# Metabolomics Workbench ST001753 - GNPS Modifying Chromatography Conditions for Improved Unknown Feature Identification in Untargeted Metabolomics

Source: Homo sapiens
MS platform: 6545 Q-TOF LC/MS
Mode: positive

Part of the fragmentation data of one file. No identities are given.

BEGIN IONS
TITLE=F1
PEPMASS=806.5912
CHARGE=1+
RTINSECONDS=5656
81.070 4
86.095 8
146.981 8
147.980 4
164.007 5
171.100 3
175.143 6
183.113 8
184.072 67
184.912 3
185.076 7
229.140 7
261.215 3
303.301 3
326.266 5
493.431 4
543.422 3
623.498 12
747.382 5
747.490 6
763.556 11
806.585 100
END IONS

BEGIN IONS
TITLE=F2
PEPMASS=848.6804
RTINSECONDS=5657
57.069 4
86.095 6
97.100 4
146.981 5
184.072 13
185.076 3
226.950 6
285.237 3
313.269 4
517.379 4
574.411 3
643.605 3
666.604 7
780.549 4
789.574 22
790.605 68
809.768 4
848.689 100
END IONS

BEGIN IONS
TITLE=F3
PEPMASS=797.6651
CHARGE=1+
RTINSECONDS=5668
57.068 18
135.112 12
184.073 13
185.075 8
317.202 4
353.218 7
362.915 4
394.269 2
493.419 9
499.364 11
541.495 10
563.450 8
619.243 2
645.544 6
779.443 12
779.651 7
797.665 100
END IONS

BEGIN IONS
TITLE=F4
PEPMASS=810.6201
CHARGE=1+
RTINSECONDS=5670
98.985 18
135.113 11
184.074 100
185.076 24
337.273 42
372.360 7
474.367 6
475.372 5
493.384 9
669.615 32
670.613 5
END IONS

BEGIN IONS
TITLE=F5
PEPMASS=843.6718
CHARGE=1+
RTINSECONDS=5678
86.096 9
104.108 5
124.998 4
184.072 74
185.079 5
186.080 5
223.963 5
390.364 3
490.259 3
518.342 5
518.833 4
526.328 5
526.845 18
527.337 5
527.847 10
632.626 3
633.387 4
633.631 5
634.627 3
814.123 12
815.700 3
843.663 100
END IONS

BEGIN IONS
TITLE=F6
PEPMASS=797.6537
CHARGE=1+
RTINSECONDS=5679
184.072 62
261.221 39
294.352 4
314.080 9
571.470 26
728.565 22
738.547 23
738.615 45
739.544 15
754.434 20
797.659 100
END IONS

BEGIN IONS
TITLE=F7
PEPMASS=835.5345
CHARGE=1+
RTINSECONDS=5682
113.033 5
151.146 5
185.075 4
206.053 4
561.274 4
575.499 100
576.505 25
652.598 5
695.615 4
776.588 7
833.577 4
END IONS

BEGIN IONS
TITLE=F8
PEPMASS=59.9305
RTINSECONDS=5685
42.035 7
42.986 8
43.019 8
44.050 70
45.058 18
59.931 100
END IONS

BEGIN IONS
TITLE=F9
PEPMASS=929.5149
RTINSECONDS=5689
74.097 3
104.105 2
184.069 2
196.171 3
197.125 2
282.191 2
286.988 17
403.289 4
467.371 2
499.215 2
511.208 4
578.517 5
597.481 2
602.514 1
612.469 5
613.473 2
614.484 2
616.495 4
732.276 2
770.604 2
772.624 4
775.916 3
780.607 1
796.670 4
797.696 3
822.652 6
836.686 2
857.528 1
876.715 3
877.720 2
883.566 3
894.726 6
895.715 2
897.543 4
913.723 3
929.510 100
END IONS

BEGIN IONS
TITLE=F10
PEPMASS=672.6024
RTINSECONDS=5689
90.976 44
202.050 66
262.243 31
303.226 100
369.344 80
601.484 32
654.596 20
END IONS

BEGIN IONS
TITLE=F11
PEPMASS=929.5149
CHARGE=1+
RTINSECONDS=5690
74.096 2
265.005 2
271.243 3
275.198 4
278.214 2
286.988 15
295.154 3
295.227 1
325.004 1
326.221 4
331.196 2
379.291 1
388.289 1
423.280 2
429.260 3
474.334 1
593.453 3
603.524 4
611.474 2
612.467 4
613.482 3
614.489 6
617.518 1
630.463 3
638.465 4
645.489 2
649.537 2
769.576 1
771.606 4
779.008 1
822.650 2
876.710 3
877.735 2
894.712 4
895.711 2
929.510 100
END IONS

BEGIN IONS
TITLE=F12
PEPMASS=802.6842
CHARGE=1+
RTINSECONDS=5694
100.111 4
184.072 100
185.076 11
END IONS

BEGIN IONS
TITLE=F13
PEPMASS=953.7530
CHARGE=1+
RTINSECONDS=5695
46.067 87
55.054 35
88.112 86
159.117 76
238.074 34
245.064 80
257.193 39
269.165 34
365.267 41
515.384 39
525.160 44
529.383 44
557.454 37
574.492 94
575.498 63
577.517 46
578.504 61
600.503 100
602.527 81
603.530 51
631.495 43
636.474 54
638.470 52
638.500 33
639.514 34
641.521 40
662.532 47
663.498 68
834.591 45
884.467 36
899.733 39
901.725 85
907.439 42
908.618 33
918.729 46
919.740 72
END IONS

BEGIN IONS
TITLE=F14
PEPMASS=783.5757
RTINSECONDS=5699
64.978 4
86.059 8
86.095 9
105.069 4
121.052 9
184.074 100
185.073 6
479.326 5
600.504 16
783.582 77
END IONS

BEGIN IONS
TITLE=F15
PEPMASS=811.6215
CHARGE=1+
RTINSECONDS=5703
175.110 4
184.072 100
185.079 5
613.077 4
END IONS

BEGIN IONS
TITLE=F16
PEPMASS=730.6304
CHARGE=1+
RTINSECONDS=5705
71.083 8
121.101 6
147.115 5
151.113 5
155.142 9
157.120 5
163.145 8
175.148 5
184.074 9
189.160 6
203.176 12
217.186 8
227.161 8
257.224 5
265.194 13
279.226 7
362.226 4
369.349 100
370.350 13
433.311 8
435.350 6
449.310 4
564.493 5
713.112 6
713.566 6
721.462 5
END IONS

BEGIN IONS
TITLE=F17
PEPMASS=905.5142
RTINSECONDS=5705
99.079 3
123.113 3
136.120 3
184.071 32
185.075 4
186.075 10
268.979 4
277.213 8
286.986 9
327.227 3
352.255 2
489.359 6
490.366 3
551.498 2
573.482 2
574.457 7
575.497 5
576.500 2
589.467 4
599.511 3
606.550 2
610.499 3
613.477 3
614.490 4
615.490 2
623.245 2
626.514 3
631.479 2
745.596 8
746.597 20
756.620 2
837.677 23
870.714 5
871.662 2
887.526 3
905.508 100
END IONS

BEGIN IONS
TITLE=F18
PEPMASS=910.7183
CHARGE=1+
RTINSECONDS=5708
109.103 2
119.088 1
121.098 4
200.950 2
252.978 1
278.987 7
284.025 5
286.025 3
300.236 2
311.204 2
339.227 2
471.341 1
537.410 2
539.434 2
545.338 1
546.521 1
551.488 2
578.523 2
595.459 1
627.523 3
628.456 3
637.527 3
648.489 2
650.518 3
651.538 4
748.550 2
787.523 2
796.844 3
847.661 3
850.642 3
863.702 1
875.653 2
875.707 6
878.687 3
881.723 2
910.719 100
END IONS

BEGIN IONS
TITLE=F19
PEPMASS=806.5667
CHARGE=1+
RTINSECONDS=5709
86.061 39
86.096 12
164.903 13
177.127 6
184.072 72
205.159 3
369.347 4
382.303 6
458.207 4
486.460 6
495.441 5
507.356 6
515.393 5
534.857 6
547.468 7
561.418 5
577.522 7
622.476 4
623.495 24
720.468 8
747.490 23
748.164 9
771.634 10
772.217 6
773.576 12
774.168 3
806.562 100
END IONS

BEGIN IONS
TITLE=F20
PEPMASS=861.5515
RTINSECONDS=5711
184.075 5
601.518 100
602.522 19
END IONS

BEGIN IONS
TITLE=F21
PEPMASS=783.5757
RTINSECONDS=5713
86.061 7
88.074 7
141.088 7
184.072 100
185.080 19
369.143 6
433.725 9
531.627 6
547.456 5
600.509 12
601.754 5
607.386 7
718.919 5
724.482 5
749.630 14
783.580 69
END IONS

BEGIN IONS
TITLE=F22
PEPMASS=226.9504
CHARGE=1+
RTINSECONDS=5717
71.086 23
90.976 100
167.018 26
END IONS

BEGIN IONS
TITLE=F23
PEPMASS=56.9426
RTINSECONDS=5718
55.935 100
56.050 57
56.074 2
56.283 4
56.943 69
56.964 4
END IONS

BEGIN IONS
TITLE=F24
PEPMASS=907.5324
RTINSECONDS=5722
81.071 3
99.079 2
100.108 2
120.965 1
137.090 1
155.106 1
184.071 7
185.080 2
186.074 1
259.202 1
283.019 20
309.225 1
335.222 2
339.286 2
342.308 1
593.450 2
625.446 1
625.517 3
627.519 2
647.500 10
647.573 1
648.508 1
651.455 1
685.926 1
702.629 1
702.862 1
723.552 1
732.549 1
736.764 1
802.316 1
839.692 1
848.626 1
853.706 1
858.494 1
873.690 3
907.529 100
END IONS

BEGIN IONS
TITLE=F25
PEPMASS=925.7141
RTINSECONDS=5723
71.074 28
88.115 47
135.116 35
146.975 15
155.082 35
201.123 28
223.171 16
277.212 17
293.213 44
313.274 39
337.268 46
553.409 18
597.458 24
598.481 76
599.506 100
600.510 27
601.517 26
611.464 14
626.451 46
627.455 38
628.459 33
629.474 47
630.482 25
630.829 15
631.485 22
742.546 13
743.621 29
799.587 21
813.753 20
837.617 15
866.617 36
867.618 85
873.697 17
890.690 69
891.688 35
908.693 20
END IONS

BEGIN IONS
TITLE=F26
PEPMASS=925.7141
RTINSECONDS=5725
97.100 7
135.117 4
146.981 4
247.208 3
261.216 6
275.199 4
283.202 4
293.209 4
492.234 2
515.379 5
543.392 4
548.479 3
597.478 4
598.487 12
599.504 7
600.494 4
601.513 6
611.459 3
625.496 6
628.465 12
629.476 10
630.482 10
645.458 3
673.621 3
709.540 3
720.635 3
731.558 4
742.606 4
789.910 5
799.596 4
866.601 5
867.620 9
876.671 2
891.680 3
908.697 4
925.703 100
END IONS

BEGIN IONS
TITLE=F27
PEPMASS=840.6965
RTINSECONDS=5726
60.080 3
86.097 6
87.062 4
124.966 2
153.048 3
184.073 34
277.253 2
465.940 1
547.466 1
585.396 1
657.632 2
658.642 2
780.605 2
781.628 12
782.627 4
794.528 1
840.695 100
END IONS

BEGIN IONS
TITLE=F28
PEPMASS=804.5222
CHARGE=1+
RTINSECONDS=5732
102.127 5
120.964 4
184.070 6
206.017 100
493.422 6
505.388 5
621.484 30
719.458 33
720.458 8
745.477 7
804.522 79
END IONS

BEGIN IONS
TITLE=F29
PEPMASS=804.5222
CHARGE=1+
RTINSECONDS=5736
69.032 7
120.966 11
184.071 11
186.073 4
203.178 4
206.017 93
271.236 4
505.391 8
507.410 6
599.498 4
621.487 19
719.462 19
720.464 9
745.474 12
746.480 5
788.631 4
804.524 100
END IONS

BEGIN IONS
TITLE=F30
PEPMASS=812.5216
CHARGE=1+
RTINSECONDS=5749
86.059 12
95.048 4
120.967 4
184.073 100
206.019 43
664.998 5
727.466 38
728.461 7
812.516 76
END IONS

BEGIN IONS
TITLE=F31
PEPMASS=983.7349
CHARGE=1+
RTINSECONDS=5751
46.066 16
69.043 5
97.099 3
100.110 3
226.949 9
291.177 5
309.216 6
320.244 3
330.955 3
341.201 3
341.298 7
365.241 4
401.205 4
506.390 3
578.512 3
579.515 3
600.494 3
601.526 3
632.628 4
645.477 3
647.578 3
648.501 3
665.489 5
685.497 2
745.569 2
807.658 3
808.651 4
835.498 3
838.689 4
850.687 5
890.712 5
894.704 4
915.685 3
937.463 10
965.642 3
983.729 100
END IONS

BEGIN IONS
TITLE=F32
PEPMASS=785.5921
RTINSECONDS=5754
61.084 5
86.060 34
163.110 5
184.072 100
185.076 4
381.107 4
601.521 4
602.520 13
785.599 41
END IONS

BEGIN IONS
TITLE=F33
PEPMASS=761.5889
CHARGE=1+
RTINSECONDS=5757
60.081 5
95.084 6
127.071 6
184.072 100
185.074 29
479.363 4
761.582 57
END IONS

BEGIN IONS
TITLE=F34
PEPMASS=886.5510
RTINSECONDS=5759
46.066 11
97.102 6
203.179 5
227.179 4
245.230 6
269.224 9
283.016 32
284.022 4
341.303 13
343.259 5
574.490 6
597.475 6
604.529 10
626.516 13
627.534 100
851.700 17
886.548 97
END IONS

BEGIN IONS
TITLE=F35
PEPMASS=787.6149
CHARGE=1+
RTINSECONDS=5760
184.073 100
185.074 6
206.019 16
703.468 15
END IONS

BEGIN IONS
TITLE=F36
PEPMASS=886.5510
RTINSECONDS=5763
46.065 4
57.071 6
74.097 4
184.069 5
260.205 5
269.225 7
283.018 40
341.301 21
604.528 6
626.517 7
627.532 100
830.096 4
850.681 4
851.701 25
886.545 98
END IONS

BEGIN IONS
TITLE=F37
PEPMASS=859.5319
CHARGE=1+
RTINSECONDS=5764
46.064 2
67.052 2
69.069 3
92.055 2
96.088 3
156.092 2
173.128 3
184.076 3
202.165 2
213.161 2
231.175 2
241.192 2
260.204 2
261.221 2
262.161 4
283.018 39
313.274 2
442.443 2
496.442 2
521.453 2
522.459 4
541.409 2
545.460 2
547.468 5
548.467 3
550.487 2
571.473 3
577.513 5
597.478 2
599.500 7
600.508 3
788.741 2
823.686 2
824.685 11
825.695 5
859.528 100
END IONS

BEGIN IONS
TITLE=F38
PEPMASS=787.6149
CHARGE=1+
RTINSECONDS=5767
86.096 8
184.072 100
185.076 25
206.018 17
577.516 5
703.460 9
733.386 4
787.604 61
END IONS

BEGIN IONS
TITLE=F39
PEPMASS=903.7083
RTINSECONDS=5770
83.085 6
86.095 5
95.085 5
146.981 5
161.130 5
184.072 100
275.197 8
276.203 4
277.214 5
341.304 7
575.504 20
576.508 21
587.461 12
601.513 8
602.519 12
603.532 13
604.533 13
605.549 6
606.552 14
612.465 8
615.488 6
626.518 8
627.535 95
844.625 24
845.638 5
850.701 5
868.702 8
END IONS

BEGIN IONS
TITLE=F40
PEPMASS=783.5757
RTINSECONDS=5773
60.081 5
86.060 10
86.095 15
125.001 5
184.072 100
185.078 5
398.822 5
488.383 4
601.524 13
661.290 4
783.571 48
END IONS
